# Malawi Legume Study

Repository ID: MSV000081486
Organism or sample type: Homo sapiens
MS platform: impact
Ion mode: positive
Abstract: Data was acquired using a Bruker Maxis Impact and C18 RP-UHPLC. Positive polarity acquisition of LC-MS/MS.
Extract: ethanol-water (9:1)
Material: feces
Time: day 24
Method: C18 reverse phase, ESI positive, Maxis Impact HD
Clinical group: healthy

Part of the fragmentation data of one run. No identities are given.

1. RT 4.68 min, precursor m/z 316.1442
strong (>30%): 149.060
medium (5-30%): 105.035 121.086 150.065 180.099 181.106 255.161 303.167
weak (<5%): 77.007 124.076 124.993 125.957 132.080 140.140 189.044 210.017 269.143 314.183

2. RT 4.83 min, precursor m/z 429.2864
strong (>30%): 413.311 429.281
medium (5-30%): 111.039 133.060 159.119 169.092 209.125 215.013 232.097 253.198 258.920 271.209 333.178 337.243 395.275 412.286 425.208 427.183

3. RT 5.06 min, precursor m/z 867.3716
strong (>30%): 453.166
medium (5-30%): 199.056 303.005 336.876 337.112 360.892 368.320 409.070 437.192 454.170 514.706 564.723 580.239 583.232 616.187 617.295 690.550 740.099

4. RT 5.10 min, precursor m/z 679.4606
strong (>30%): 679.461
medium (5-30%): 232.953 281.000 304.145 337.102 354.888 365.143 376.161 423.238 458.870 494.901 517.226 521.040 576.994 603.265 619.055 627.065 676.908

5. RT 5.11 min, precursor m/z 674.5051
strong (>30%): 99.081 118.093 131.064 175.137 177.052 195.008 197.128 234.994 236.118 428.143 520.960 570.032 590.214 599.993 621.741 625.415 657.488 674.497

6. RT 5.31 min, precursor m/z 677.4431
strong (>30%): 677.440
medium (5-30%): 103.050 205.058 236.083 288.280 289.128 326.260 365.080 365.136 383.012 415.288 422.252 475.296 538.522 583.041 588.259 608.885 609.952

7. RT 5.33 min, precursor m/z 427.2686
strong (>30%): 285.242
medium (5-30%): 95.089 98.985 123.119 127.077 130.050 147.111 160.984 179.015 231.977 254.246 282.966 286.244 295.956 354.185 408.262 409.257 427.268

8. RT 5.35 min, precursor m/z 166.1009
strong (>30%): 84.960 124.087 166.098
medium (5-30%): 114.027 120.083 123.079 125.088 126.059 143.996 162.007

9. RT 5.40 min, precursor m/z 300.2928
strong (>30%): 282.277
medium (5-30%): 82.075 83.060 99.984 107.083 114.093 131.089 135.121 160.024 189.162 205.122 246.964 252.267 254.159 269.146 280.256 283.281 300.295

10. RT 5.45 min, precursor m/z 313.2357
strong (>30%): 149.060 313.234
medium (5-30%): 84.960 105.037 135.093 189.018 221.098 245.979 255.182 256.260 285.167 293.212
weak (<5%): 87.054 140.965 150.061 244.027 272.971 297.224

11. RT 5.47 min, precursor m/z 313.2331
strong (>30%): 149.060 313.232
medium (5-30%): 83.086 97.105 105.034 109.970 123.083 126.081 192.106 227.000 293.210 294.219 306.149 307.952
weak (<5%): 97.991 143.105 307.999 311.214

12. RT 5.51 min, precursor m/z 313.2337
strong (>30%): 149.062 313.238
medium (5-30%): 110.888 129.075 131.088 150.058 160.120 168.040 174.132 189.117 293.208 297.186
weak (<5%): 95.088 145.068 149.035 245.072 247.090 270.149

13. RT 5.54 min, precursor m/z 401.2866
strong (>30%): 401.286
medium (5-30%): 298.220 399.309
weak (<5%): 89.047 115.956 123.006 145.054 151.053 214.122 220.880 235.160 237.150 250.890 258.972 264.250 267.913 277.207 376.999

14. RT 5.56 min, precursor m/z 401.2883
strong (>30%): 401.289
medium (5-30%): 124.992 267.858 292.687 364.968 382.026 399.317
weak (<5%): 95.086 99.120 161.012 161.085 225.052 246.924 256.750 283.112 337.087 370.877 371.084

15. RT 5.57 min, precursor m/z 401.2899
strong (>30%): 401.290
medium (5-30%): 115.959 367.018 368.285 399.056 399.194 399.264 399.307
weak (<5%): 85.023 152.991 164.034 199.122 237.060 239.233 240.081 293.882 332.149 378.464

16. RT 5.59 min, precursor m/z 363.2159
strong (>30%): 363.218
medium (5-30%): 89.044 109.104 151.100 215.106 237.068 300.190 300.265 308.075 356.237 361.187
weak (<5%): 106.023 155.047 168.111 173.059 195.093 203.061 273.931

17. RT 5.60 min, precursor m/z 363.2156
strong (>30%): 363.214
medium (5-30%): 81.069 103.124 117.072 123.080 126.026 151.021 164.930 177.129 195.089 206.127 218.929 239.792 265.269 267.052 342.690 347.050 361.239

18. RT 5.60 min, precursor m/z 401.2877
strong (>30%): 401.287
medium (5-30%): 138.091 295.248 399.304
weak (<5%): 115.041 120.066 124.087 151.944 161.013 211.102 257.072 261.226 273.184 359.183 368.209 382.021 391.988 399.165

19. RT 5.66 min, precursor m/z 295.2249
strong (>30%): 295.223
medium (5-30%): 85.034 158.964 237.222 255.231 279.240 281.813
weak (<5%): 95.088 105.072 126.088 131.096 135.115 157.106 213.110 220.035 239.135 247.215 283.165

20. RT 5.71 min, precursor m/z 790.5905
strong (>30%): 184.074 790.600
medium (5-30%): 117.090 134.863 166.051 267.048 273.158 301.132 419.213 421.164 432.135 479.217 518.263 686.895 716.760 772.924 773.343 787.628

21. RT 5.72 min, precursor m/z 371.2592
strong (>30%): 85.028 199.150 211.148 235.172 337.770 371.255
medium (5-30%): 86.031 98.065 149.141 172.099 172.953 232.950 259.098 259.164 268.116 280.924 355.273 360.019

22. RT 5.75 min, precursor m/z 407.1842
strong (>30%): 407.181
medium (5-30%): 84.084 113.051 133.099 147.110 181.119 203.044 222.108 225.176 245.065 255.115 317.081 346.946 351.170 373.179 385.913 388.324 393.321

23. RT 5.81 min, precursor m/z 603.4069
strong (>30%): 603.410
medium (5-30%): 165.001 175.097 181.166 191.058 213.110 234.934 256.268 296.841 341.301 365.195 458.247 509.228 539.278 540.263 541.277 545.890 576.285

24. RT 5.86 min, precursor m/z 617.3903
strong (>30%): 245.937 331.954 540.004 617.387
medium (5-30%): 243.940 244.931 269.937 277.084 287.947 289.944 291.938 309.955 329.961 373.964 393.976 413.980 455.984 477.988

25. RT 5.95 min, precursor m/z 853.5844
strong (>30%): 853.592
medium (5-30%): 695.983 849.637 850.658
weak (<5%): 175.137 184.074 300.978 315.125 353.043 355.112 372.993 554.245 567.235 616.599 687.164 773.323 827.030 837.936

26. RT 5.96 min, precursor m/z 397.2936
strong (>30%): 397.293
medium (5-30%): 119.085 199.070 355.214
weak (<5%): 85.027 135.080 147.117 156.077 193.203 225.087 299.165 325.199 337.205 339.250 356.178 356.215 379.330 395.240

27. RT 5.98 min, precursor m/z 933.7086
strong (>30%): 337.206 355.217 635.457 636.460
medium (5-30%): 243.091 261.101 319.195 338.208 343.224 356.220 373.227 637.461
weak (<5%): 320.198 339.194 357.223 359.205 374.232 631.429

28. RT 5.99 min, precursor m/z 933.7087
strong (>30%): 337.207 355.216 635.457 636.460
medium (5-30%): 243.092 261.101 319.198 338.209 343.223 356.221 373.226 637.462
weak (<5%): 320.194 339.194 359.205 378.235 632.433 638.473

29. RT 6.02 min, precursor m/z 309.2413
strong (>30%): 309.238
medium (5-30%): 87.024 107.085 129.081 133.063 142.077 157.107 168.146 170.116 214.873 216.075 233.219 251.217 261.104 265.076 290.886 294.246 302.150

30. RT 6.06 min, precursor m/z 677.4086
strong (>30%): 677.412
medium (5-30%): 87.042 262.165 282.151 337.081 339.175 343.225 352.188 365.138 384.908 484.349 494.974 536.519 636.446 636.519 645.038 668.670 675.330

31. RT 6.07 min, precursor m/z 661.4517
strong (>30%): 661.451
medium (5-30%): 139.984 141.070 142.123 155.012 242.905 243.295 263.069 301.066 318.064 343.225 432.993 522.528 598.103 599.253 628.296 641.377 643.479

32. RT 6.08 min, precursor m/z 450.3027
strong (>30%): 313.275 436.284 450.297
medium (5-30%): 142.028 282.277 296.294 393.239
weak (<5%): 81.068 83.083 87.046 121.102 216.065 278.287 279.287 377.238 393.312 401.736 432.282

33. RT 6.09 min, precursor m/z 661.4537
strong (>30%): 661.448
medium (5-30%): 183.002 229.150 249.164 267.059 324.197 339.100 347.142 382.218 390.267 419.152 516.189 535.237 604.283 625.324 642.356 658.332 658.454

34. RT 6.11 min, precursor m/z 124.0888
strong (>30%): 124.087
weak (<5%): 78.033 83.060 107.054 122.035

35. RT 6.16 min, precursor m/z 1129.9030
strong (>30%): 359.295 753.605
medium (5-30%): 149.130 195.138 209.156 341.282 360.299 361.300 735.587 736.596 754.607 755.626
weak (<5%): 191.180 237.180 249.190 323.277 342.291 717.568

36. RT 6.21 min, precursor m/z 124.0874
strong (>30%): 124.087
medium (5-30%): 123.092 124.038
weak (<5%): 123.053 123.977

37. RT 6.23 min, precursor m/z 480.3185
strong (>30%): 339.290
medium (5-30%): 97.098 155.012 156.081 173.019 174.020 203.069 308.293 337.068 337.104 340.296 343.919 359.223 367.125 419.266 462.300 463.303 478.284

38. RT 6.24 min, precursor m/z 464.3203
strong (>30%): 464.314
medium (5-30%): 83.088 97.091 99.042 119.095 123.041 149.097 164.070 177.018 190.924 271.118 309.098 355.226 399.935 403.181 462.245 462.294 462.339

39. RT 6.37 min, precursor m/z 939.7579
strong (>30%): 339.223 357.234 639.491 640.494
medium (5-30%): 321.210 340.227 345.240 358.236 375.244 641.488
weak (<5%): 322.212 343.217 359.237 361.223 376.245 642.500 643.478 645.504

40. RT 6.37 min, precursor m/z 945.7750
strong (>30%): 345.239
medium (5-30%): 339.222 340.228 346.242 357.233 358.235 375.242 639.492 640.495 641.486 645.508 646.508
weak (<5%): 321.211 343.216 359.239 376.243 642.475 643.479

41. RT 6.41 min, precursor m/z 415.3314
strong (>30%): 415.332
medium (5-30%): 85.028 89.061 121.087 132.109 138.064 145.063 151.075 162.128 211.099 244.126 246.904 294.146 297.228 357.201 375.258 407.305 413.366

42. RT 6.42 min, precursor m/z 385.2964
strong (>30%): 385.294
medium (5-30%): 84.084 132.011 135.117 149.012 155.093 163.145 208.824 236.161 245.095 245.162 271.184 320.185 323.228 339.223 350.275 357.235 383.203

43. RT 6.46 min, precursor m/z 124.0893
strong (>30%): 124.088
weak (<5%): 84.047 113.133 113.961

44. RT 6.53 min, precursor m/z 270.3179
strong (>30%): 85.029 88.075 125.098 133.098 136.929 137.139 172.120 199.119 225.229 229.133 230.145 253.220 254.252 260.221

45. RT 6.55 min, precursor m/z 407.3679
strong (>30%): 145.136 407.369
medium (5-30%): 86.098 128.107 143.085 154.937 159.030 181.048 191.010 267.185 289.050 321.208 324.867 366.363 372.090 377.380 382.233 405.354

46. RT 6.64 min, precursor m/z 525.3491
strong (>30%): 525.353
medium (5-30%): 88.038 175.135 177.126 180.113 184.075 186.118 240.119 261.059 341.310 358.751 471.376 489.427 508.314 509.436 514.388 522.352 523.340

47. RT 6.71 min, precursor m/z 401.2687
strong (>30%): 399.313 401.271
medium (5-30%): 85.029 399.213
weak (<5%): 99.089 117.077 144.106 145.085 175.052 179.184 188.073 234.916 249.102 291.112 302.171 317.197 372.221 378.673

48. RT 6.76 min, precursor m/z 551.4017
strong (>30%): 337.208 374.263 374.761
medium (5-30%): 131.000 149.013 197.118 243.145 263.244 319.201 338.209 375.265 375.757 394.773
weak (<5%): 206.128 339.213 355.220 376.252 393.238

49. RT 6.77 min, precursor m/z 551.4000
strong (>30%): 374.262 374.761
medium (5-30%): 81.072 184.071 206.125 223.053 243.154 256.218 258.241 258.971 319.185 337.204 374.667 375.266 393.235 394.777 395.267 517.326

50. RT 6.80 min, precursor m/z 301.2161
strong (>30%): 301.214
medium (5-30%): 83.084 109.100 118.088 138.136 141.123 149.098 159.118 164.153 167.025 186.110 235.251 240.122 251.232 254.254 257.133 282.247 284.008

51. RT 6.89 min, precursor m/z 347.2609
strong (>30%): 347.259
medium (5-30%): 129.054 137.090 166.169 175.036 177.090 212.043 212.136 214.944 271.250 278.013 285.175 293.289 306.042 323.193 328.083 345.067 345.248

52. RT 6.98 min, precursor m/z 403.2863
strong (>30%): 403.281
medium (5-30%): 85.028 95.086 109.104 121.083 141.055 143.088 198.994 201.151 266.180 271.239 311.180 337.108 353.275 384.326 400.175 401.293 401.355

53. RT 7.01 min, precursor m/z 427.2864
strong (>30%): 85.028 427.284
medium (5-30%): 111.116 151.078 168.148 178.072 178.138 193.127 239.148 261.256 279.107 311.298 321.028 324.333 367.314 380.317 381.144 425.231

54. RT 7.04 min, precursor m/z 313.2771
strong (>30%): 313.276
medium (5-30%): 95.090 149.060
weak (<5%): 85.100 99.119 169.106 183.123 195.150 203.134 239.239 243.017 251.180 253.204 257.251 272.084 275.261 311.107 311.266

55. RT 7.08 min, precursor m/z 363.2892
strong (>30%): 90.978 138.098 144.057 195.124 227.027 287.172 299.189 303.160 317.209 319.162 345.329 354.986 358.846 361.196 361.321

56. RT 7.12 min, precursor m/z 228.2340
strong (>30%): 228.236
medium (5-30%): 84.082 111.080 137.115 158.970 205.132

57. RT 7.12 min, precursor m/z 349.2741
strong (>30%): 349.277
weak (<5%): 97.067 107.086 123.046 123.112 152.151 153.092 181.052 184.073 195.065 209.081 227.139 244.068 244.225 266.810 284.285 331.311 347.270

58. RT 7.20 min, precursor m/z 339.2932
strong (>30%): 337.108 339.292
medium (5-30%): 337.274
weak (<5%): 81.071 107.086 111.085 121.103 137.060 137.133 171.032 191.154 207.130 226.125 265.251 281.203 302.007 337.052 337.204

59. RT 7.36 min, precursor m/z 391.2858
strong (>30%): 391.285
medium (5-30%): 303.232 363.222 389.189 389.258
weak (<5%): 86.990 165.099 193.092 195.121 205.198 224.126 325.044 329.241 331.121 347.107 347.139 347.234 389.043

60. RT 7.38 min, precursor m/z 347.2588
strong (>30%): 347.256
medium (5-30%): 85.095 89.062 97.100 108.089 159.046 162.999 169.102 203.101 224.105 287.131 289.283 291.210 313.271 327.209 327.288 341.872 345.188

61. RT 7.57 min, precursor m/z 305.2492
strong (>30%): 305.251
medium (5-30%): 83.071 101.068 107.089 123.081 137.099 155.110 185.076 186.882 189.092 197.832 218.038 222.088 227.134 254.136 289.255 303.172 303.206

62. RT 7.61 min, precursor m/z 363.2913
strong (>30%): 363.292
medium (5-30%): 80.950 82.031 123.041 136.123 137.061 151.097 164.933 187.113 223.032 231.222 268.293 321.077 330.158 339.230 343.233 345.178 361.157

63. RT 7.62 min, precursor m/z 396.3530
strong (>30%): 86.098 132.104
medium (5-30%): 80.949 327.228 394.306 396.352
weak (<5%): 89.059 125.027 181.089 196.132 209.088 245.173 247.251 290.169 326.230 349.168 350.351 354.295

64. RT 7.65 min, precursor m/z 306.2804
strong (>30%): 306.283
medium (5-30%): 95.088 107.051 109.103 113.051 148.068 205.196 225.144 230.961 234.180 237.159 262.081 264.222 282.117 301.820 304.199 304.301 304.708

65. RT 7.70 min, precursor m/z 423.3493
strong (>30%): 423.349
medium (5-30%): 311.119 421.310
weak (<5%): 87.101 95.011 127.147 139.078 144.104 155.012 165.093 179.098 182.074 193.085 210.012 295.122 349.160 354.266 421.240

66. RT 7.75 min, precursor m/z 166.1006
strong (>30%): 124.088 166.100
medium (5-30%): 125.073
weak (<5%): 84.039 107.064 111.072 123.055 123.092 140.129 142.966 148.092 149.070 149.091

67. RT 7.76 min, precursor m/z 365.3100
strong (>30%): 365.307
medium (5-30%): 123.119 149.029 158.959 163.000 179.810 190.045 205.084 214.925 226.954 233.078 250.004 296.972 311.115 359.817 363.188

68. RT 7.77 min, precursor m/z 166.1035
strong (>30%): 124.089
medium (5-30%): 84.050 107.059 125.077 142.141 148.088
weak (<5%): 118.967 121.106 148.054

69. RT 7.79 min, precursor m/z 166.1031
strong (>30%): 124.088 166.100
medium (5-30%): 125.070
weak (<5%): 81.042 83.062 84.046 123.932 124.021 124.111 125.051 149.090 150.064

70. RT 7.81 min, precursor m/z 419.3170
strong (>30%): 419.322
medium (5-30%): 115.082 152.072 156.067 226.940 306.020 315.287 357.171 377.323 404.844 416.319 416.970 417.272
weak (<5%): 255.993 365.236 403.218

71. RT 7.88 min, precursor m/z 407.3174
strong (>30%): 407.317
medium (5-30%): 114.136 133.103 226.975 246.906 272.119 405.191
weak (<5%): 95.089 181.083 211.047 264.271 284.101 323.235 329.151 335.326 348.178 393.345 405.023

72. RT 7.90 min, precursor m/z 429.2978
strong (>30%): 226.956 327.228 429.303
medium (5-30%): 85.035 129.103 147.041 158.970 179.066 183.063 244.851 254.055 255.122 267.124 328.230 408.039 412.316 427.260 427.314

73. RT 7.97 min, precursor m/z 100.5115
strong (>30%): 83.084 97.012 98.008 99.009

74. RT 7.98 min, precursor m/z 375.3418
strong (>30%): 375.340
medium (5-30%): 137.062 141.174 148.988 149.062 189.167 190.011 190.054 191.017 198.919 208.151 245.208 263.957 309.135 317.076 317.983 373.210 373.304
